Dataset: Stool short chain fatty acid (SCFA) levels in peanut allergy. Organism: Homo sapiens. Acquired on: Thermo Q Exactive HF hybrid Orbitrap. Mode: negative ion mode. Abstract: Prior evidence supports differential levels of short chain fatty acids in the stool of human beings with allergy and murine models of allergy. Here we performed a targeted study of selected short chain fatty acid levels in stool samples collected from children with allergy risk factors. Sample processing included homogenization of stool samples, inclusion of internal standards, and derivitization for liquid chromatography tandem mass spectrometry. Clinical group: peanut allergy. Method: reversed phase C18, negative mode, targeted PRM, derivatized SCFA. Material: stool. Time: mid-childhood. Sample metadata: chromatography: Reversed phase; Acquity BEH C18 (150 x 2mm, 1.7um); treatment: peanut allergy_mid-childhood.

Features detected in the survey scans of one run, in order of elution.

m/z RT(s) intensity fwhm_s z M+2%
233.155 241 1.9e5 5 1 -
162.019 241 1.6e5 2 - -
225.107 242 4.9e5 4 1 -
197.076 242 2.2e5 7 1 -
213.104 242 1.9e5 5 1 -
245.161 242 1.7e5 4 1 -
239.123 242 1.3e5 5 1 -
194.057 242 8.2e4 4 1 -
222.089 242 6.7e4 4 1 -
208.073 242 4.6e4 5 - -
236.104 242 3.8e4 4 - -
307.857 244 3.5e5 5 1 48
352.854 244 3.4e5 29 1 -
173.926 244 3.1e5 2 - -
184.916 244 2.3e5 4 - -
261.851 244 2.0e5 3 - -
375.844 244 1.3e5 4 - -
338.860 244 1.2e5 4 - -
290.854 244 1.1e5 3 1 -
324.859 244 8.2e4 9 - -
252.904 244 8.0e4 4 - -
246.887 244 7.7e4 3 - -
329.839 244 7.5e4 3 1 -
257.857 244 7.4e4 4 - -
216.854 244 7.1e4 2 - -
163.897 244 6.1e4 3 - -
358.842 244 5.5e4 3 - -
218.854 244 4.6e4 3 - -
196.885 244 4.5e4 5 - -
392.847 244 4.5e4 9 - -
350.859 244 4.5e4 18 - -
174.926 244 3.7e4 2 - -
332.847 244 2.7e4 3 - -
311.852 244 6.8e4 6 - -
196.922 244 6.2e4 8 - -
208.931 244 5.2e4 26 - -
340.860 244 4.3e4 4 - -
342.856 244 3.7e4 4 - -
197.923 244 3.4e4 9 - -
186.934 244 3.2e4 5 - -
264.860 244 3.0e4 3 - -
204.937 244 2.8e4 7 - -
192.929 244 1.1e6 9 1 39
377.845 244 9.3e4 7 - -
330.900 244 6.1e4 15 - -
321.873 244 5.2e4 4 - -
271.921 244 5.1e4 68 - -
305.861 244 4.7e4 4 - -
445.832 244 4.2e4 7 - -
379.840 244 4.0e4 5 - -
224.921 244 4.0e4 29 - -
207.931 245 2.5e6 31 1 7
231.932 245 9.0e5 9 - -
299.920 245 2.2e5 11 - -
328.904 245 1.7e5 14 - -
420.842 245 1.2e5 36 - -
239.903 245 1.2e5 97 - -
247.924 245 8.6e4 23 - -
355.863 245 7.4e4 5 - -
187.942 245 6.5e4 9 - -
229.937 245 5.3e4 7 - -
334.881 245 4.4e4 8 - -
323.873 245 4.3e4 5 - -
424.819 245 3.8e4 26 - -
333.895 245 3.3e4 9 - -
357.858 245 2.9e4 6 - -
314.875 245 2.8e4 3 - -
260.917 245 4.2e5 15 1 41
225.897 245 3.7e5 15 1 34
197.902 245 2.4e5 9 - -
203.937 245 2.4e5 8 1 66
189.931 245 1.4e5 12 - -
232.932 245 1.1e5 8 - -
322.887 245 1.0e5 11 - -
187.873 245 8.7e4 10 - -
199.899 245 6.9e4 8 - -
356.831 245 5.2e4 17 - -
390.875 245 4.8e4 13 - -
253.955 245 4.8e4 47 - -
320.865 245 4.6e4 8 - -
189.871 245 4.6e4 9 - -
221.903 245 4.6e4 7 - -
366.870 245 4.5e4 9 - -
339.913 245 4.4e4 7 - -
324.883 245 3.9e4 11 - -
182.900 245 3.7e4 14 - -
209.919 245 3.7e4 9 - -
250.888 245 3.2e4 13 - -
163.941 245 3.0e4 14 - -
271.925 245 3.0e4 7 - -
264.910 245 2.9e4 9 - -
215.868 245 3.5e5 14 1 66
348.860 245 7.0e4 9 - -
232.935 245 6.2e4 56 - -
219.863 245 3.8e4 13 - -
416.848 246 5.4e4 10 - -
396.892 246 4.7e4 18 - -
488.830 246 4.4e4 42 - -
162.893 246 2.9e4 14 - -
367.907 246 3.0e4 16 - -
232.004 246 1.7e5 5 - -
215.010 246 8.8e4 1 - -
257.919 246 4.2e4 15 - -
267.848 246 3.1e4 12 - -
343.907 247 6.4e4 35 - -
235.944 247 5.3e4 102 - -
181.931 247 4.6e4 22 - -
265.851 247 3.9e4 16 - -
427.859 247 3.6e4 69 - -
157.862 247 3.3e4 9 - -
292.909 247 2.7e4 38 - -
275.919 247 2.8e5 67 - -
257.914 247 8.6e4 57 - -
275.880 247 5.6e4 47 - -
291.884 247 5.4e4 32 - -
297.901 247 4.7e4 70 - -
325.902 247 3.4e4 33 - -
237.930 247 6.2e4 100 - -
241.883 248 5.9e4 70 - -
331.933 248 4.7e4 100 - -
241.892 248 3.4e4 46 - -
359.872 248 5.2e4 68 - -
172.929 248 3.2e4 66 - -
259.910 248 2.9e4 43 - -
335.892 248 4.1e4 105 - -
337.890 248 3.3e4 54 - -
281.951 248 2.5e5 102 1 -
205.840 249 1.2e5 36 - -
207.837 249 1.1e5 38 - -
209.834 249 3.8e4 21 - -
307.891 249 2.7e4 28 - -
215.010 250 4.8e4 1 - -
265.890 252 3.5e4 54 - -
301.919 252 4.0e4 98 - -
353.897 254 1.3e5 101 - -
375.879 255 3.5e4 97 - -
421.884 256 5.3e4 104 - -
303.914 256 5.4e5 100 - -
433.872 256 5.1e4 100 - -
215.010 256 3.8e4 2 - -
232.945 259 2.8e4 155 - -
166.907 259 3.4e4 77 - -
266.924 260 4.4e4 99 - -
172.937 261 4.3e4 170 - -
171.027 261 3.2e4 206 - -
365.884 261 1.2e5 209 - -
215.010 264 3.9e4 1 - -
224.999 265 3.5e4 92 - -
179.936 266 7.5e4 77 - -
215.010 268 5.5e4 2 - -
233.947 268 4.9e4 50 - -
157.011 270 1.3e5 96 - -
218.982 272 4.8e4 80 - -
361.873 272 3.1e4 99 - -
180.923 273 3.1e5 92 - -
206.973 273 1.9e5 248 - -
182.921 273 1.5e5 78 - -
215.010 273 5.3e4 1 - -
154.995 273 5.0e4 113 - -
162.838 275 3.7e4 59 - -
226.997 275 5.3e4 81 - -
160.841 276 3.7e4 61 - -
186.929 282 3.9e4 169 - -
443.011 282 3.3e4 3 - -
441.014 282 3.1e4 3 - -
205.936 283 8.9e4 18 - -
164.947 285 1.2e5 172 - -
210.052 285 6.8e4 4 - -
184.918 285 4.8e4 91 - -
166.926 285 3.3e4 17 - -
226.918 285 4.0e4 100 1 -
229.988 285 2.8e4 4 - -
215.010 286 4.3e4 1 - -
194.924 289 7.0e4 1 - -
194.924 291 7.4e4 8 - -
349.938 291 5.4e4 100 - -
197.963 291 6.7e4 48 - -
215.010 291 4.1e4 1 - -
164.956 293 8.6e4 15 - -
205.936 295 7.8e4 4 - -
215.010 295 5.0e4 2 - -
337.116 295 2.9e5 3 1 -
215.868 298 7.7e4 26 - -
166.926 298 3.9e4 10 - -
197.963 299 6.7e4 16 - -
194.924 300 5.8e4 8 - -
205.936 309 7.6e4 31 - -
194.924 310 5.5e4 27 - -
393.037 310 4.6e4 3 1 -
263.079 310 2.4e6 4 1 -
331.067 310 2.4e5 3 1 -
399.054 310 6.7e4 3 1 -
408.002 310 5.5e4 3 1 -
299.056 310 4.9e4 4 - -
264.077 310 3.6e4 3 - -
326.075 310 1.3e5 4 1 -
377.072 311 3.5e4 4 - -
215.010 316 4.3e4 2 - -
192.929 318 1.2e5 18 - -
197.963 318 6.9e4 18 - -
215.010 322 3.9e4 2 - -
215.868 323 5.7e4 18 - -
224.068 328 2.3e5 3 1 -
215.010 330 2.9e4 7 - -
248.029 331 7.2e4 9 1 -
218.015 331 3.4e4 9 - -
179.998 331 2.7e4 3 - -
166.926 332 4.6e4 42 - -
164.956 332 6.9e4 26 - -
181.038 332 3.8e4 8 - -
277.940 332 3.1e4 8 - -
294.035 332 5.3e4 10 - -
314.936 332 4.2e4 10 - -
205.936 332 6.5e4 5 - -
180.041 333 3.3e6 9 1 -
304.907 333 3.9e4 9 - -
243.037 333 1.8e5 10 - -
216.018 334 9.5e4 9 1 -
252.063 335 6.0e4 4 - -
164.928 335 7.8e4 55 - -
192.929 337 1.1e5 6 - -
226.997 338 5.2e4 33 - -
194.924 338 4.3e4 5 - -
196.069 340 5.5e4 1 - -
197.026 340 9.0e4 2 - -
197.124 340 7.4e4 1 - -
209.927 341 1.4e5 8 - -
178.949 343 7.2e4 151 - -
321.941 343 6.7e4 8 - -
153.052 343 6.0e4 3 - -
281.109 343 5.9e4 8 - -
293.967 343 4.1e4 9 - -
311.069 343 3.5e5 7 - -
158.978 343 9.9e4 229 1 -
331.970 343 7.8e4 7 - -
198.073 343 4.2e5 6 - -
234.050 343 3.1e4 6 - -
157.011 344 1.1e5 2 - -
295.044 344 3.9e4 5 - -
279.001 344 2.8e4 6 - -
226.966 344 4.2e4 174 - -
260.072 344 6.9e5 8 1 -
341.999 344 1.8e5 6 - -
196.069 345 4.3e5 5 - -
409.987 345 2.5e5 6 1 -
265.064 345 1.7e5 6 - -
392.141 345 1.1e5 4 1 -
431.137 345 8.1e4 5 - -
154.069 345 4.8e4 5 - -
294.975 345 3.3e4 7 - -
477.974 345 3.2e4 6 - -
246.965 345 2.8e4 227 - -
243.082 345 4.0e5 6 1 -
152.046 345 7.6e4 3 - -
287.108 345 5.9e4 5 - -
297.001 345 4.2e4 5 - -
299.002 345 4.1e4 5 - -
433.134 345 2.7e4 6 - -
343.007 345 2.7e4 5 - -
197.075 345 4.2e7 6 1 1
233.053 345 2.4e6 6 1 33
178.025 345 8.1e4 5 - -
182.921 345 4.5e4 2 - -
431.127 345 3.3e4 4 - -
295.053 345 2.9e4 5 - -
278.090 345 2.9e4 6 - -
277.003 345 2.7e4 9 - -
194.057 345 1.9e7 6 1 1
195.054 345 1.9e5 6 1 -
240.063 345 1.5e5 6 - -
395.160 345 1.5e5 5 - -
406.968 345 1.0e5 5 1 -
428.118 345 6.8e4 4 - -
151.050 345 5.3e4 4 - -
285.093 345 5.2e4 6 - -
312.073 345 4.3e4 7 - -
254.917 345 4.3e4 10 - -
230.034 346 1.0e6 6 1 29
338.980 346 7.7e4 6 1 -
262.045 346 7.3e4 5 - -
215.010 346 5.0e4 3 - -
181.976 346 4.9e4 36 - -
206.057 346 6.8e4 3 - -
152.046 346 6.4e4 2 - -
328.951 346 3.1e4 6 - -
398.082 346 3.1e4 3 - -
232.046 346 3.0e4 6 - -
330.095 346 2.3e5 3 1 -
284.089 346 1.2e5 3 - -
170.944 346 7.8e4 170 - -
182.921 346 5.1e4 1 - -
323.938 346 4.1e4 8 - -
257.053 347 2.8e5 7 1 -
308.051 347 1.4e5 7 - -
320.066 347 3.2e4 3 - -
154.973 347 1.2e5 7 - -
194.105 347 1.2e5 3 - -
192.929 347 9.6e4 2 - -
233.034 347 3.6e4 5 - -
157.011 347 9.9e4 4 - -
205.936 348 7.4e4 19 - -
192.929 348 9.7e4 1 - -
220.061 349 3.7e4 3 - -
305.065 349 2.7e4 7 - -
165.055 350 2.9e4 3 - -
164.956 353 6.4e4 22 - -
234.912 353 2.9e4 135 - -
192.929 355 1.0e5 13 - -
205.936 355 6.4e4 7 - -
215.010 355 3.7e4 2 - -
164.928 355 8.7e4 25 - -
291.074 358 3.4e4 3 - -
215.010 360 2.8e4 4 - -
215.868 361 5.1e4 64 - -
194.924 362 4.2e4 24 - -
233.954 363 2.4e5 4 1 8
266.079 365 5.7e4 3 1 -
197.963 366 7.2e4 67 - -
256.955 366 3.6e4 311 - -
353.147 367 9.6e4 3 1 -
205.936 367 6.7e4 13 - -
180.923 368 2.1e5 70 - -
184.918 368 3.2e4 65 - -
154.014 368 4.3e4 3 - -
205.840 371 2.9e4 64 - -
419.013 372 1.2e5 3 1 73
389.102 372 2.8e4 3 1 -
406.092 372 2.7e4 2 - -
321.114 372 2.6e5 3 1 4
205.936 373 6.5e4 36 - -
217.865 373 3.3e4 63 - -
215.010 373 3.1e4 1 - -
257.068 374 5.4e5 3 1 -
320.064 374 3.4e4 3 1 -
192.929 377 9.3e4 39 - -
323.100 378 3.0e4 3 - -
287.079 379 3.4e4 3 - -
282.074 380 5.4e4 3 1 -
194.924 381 4.2e4 21 - -
226.997 382 4.8e4 25 - -
164.928 385 1.0e5 31 - -
182.921 386 8.8e4 39 1 -
197.076 388 5.8e4 24 - -
264.063 389 7.0e4 3 1 -
181.976 389 4.6e4 32 - -
166.926 390 5.5e4 40 - -
291.110 392 4.1e4 3 1 -
226.997 393 4.4e4 3 - -
232.915 393 8.3e4 238 - -
337.116 396 4.4e4 3 1 -
194.924 397 3.9e4 6 - -
316.094 397 3.5e4 3 1 -
362.100 397 3.8e4 3 1 -
226.997 402 4.4e4 12 - -
178.062 402 3.0e4 2 - -
314.100 403 1.7e5 3 1 -
331.090 403 5.4e4 3 1 -
382.088 403 3.6e4 3 1 -
268.094 403 1.3e5 3 1 -
304.071 403 5.3e4 3 1 37
187.097 405 9.8e4 26 - -
427.152 405 1.7e5 3 1 -
410.162 405 4.4e4 3 1 -
462.056 405 3.0e4 3 - -
478.150 405 2.9e4 3 1 -
364.157 406 1.7e5 3 1 5
400.134 406 5.3e4 3 1 37
292.131 406 2.9e4 4 1 -
194.924 410 4.0e4 17 - -
206.057 411 8.3e4 3 1 -
192.928 411 8.9e4 2 - -
311.003 412 3.3e4 6 - -
182.921 413 4.6e4 4 - -
170.098 413 4.1e4 4 - -
311.082 413 2.9e4 4 - -
276.100 413 1.0e6 5 - -
463.193 413 1.8e5 4 1 36
205.936 413 6.4e4 15 - -
337.970 413 5.8e4 6 - -
315.030 413 4.1e4 4 - -
480.128 413 3.9e4 3 - -
259.110 414 6.1e5 4 1 -
327.098 414 3.8e5 5 1 -
427.216 414 3.3e5 4 1 -
347.998 414 7.8e4 5 - -
303.136 414 7.5e4 4 - -
311.072 414 4.6e4 4 - -
309.995 414 4.4e4 6 - -
447.155 414 3.2e4 4 - -
213.104 414 6.2e7 4 1 1
249.081 414 4.1e6 4 1 32
214.101 414 6.5e5 4 1 -
426.015 414 3.3e5 4 1 -
281.092 414 2.3e5 4 1 -
358.027 414 2.3e5 4 1 -
154.973 414 1.4e5 130 - -
297.137 414 7.3e4 5 - -
301.121 414 5.6e4 4 - -
313.029 414 4.9e4 3 - -
250.078 414 4.5e4 4 - -
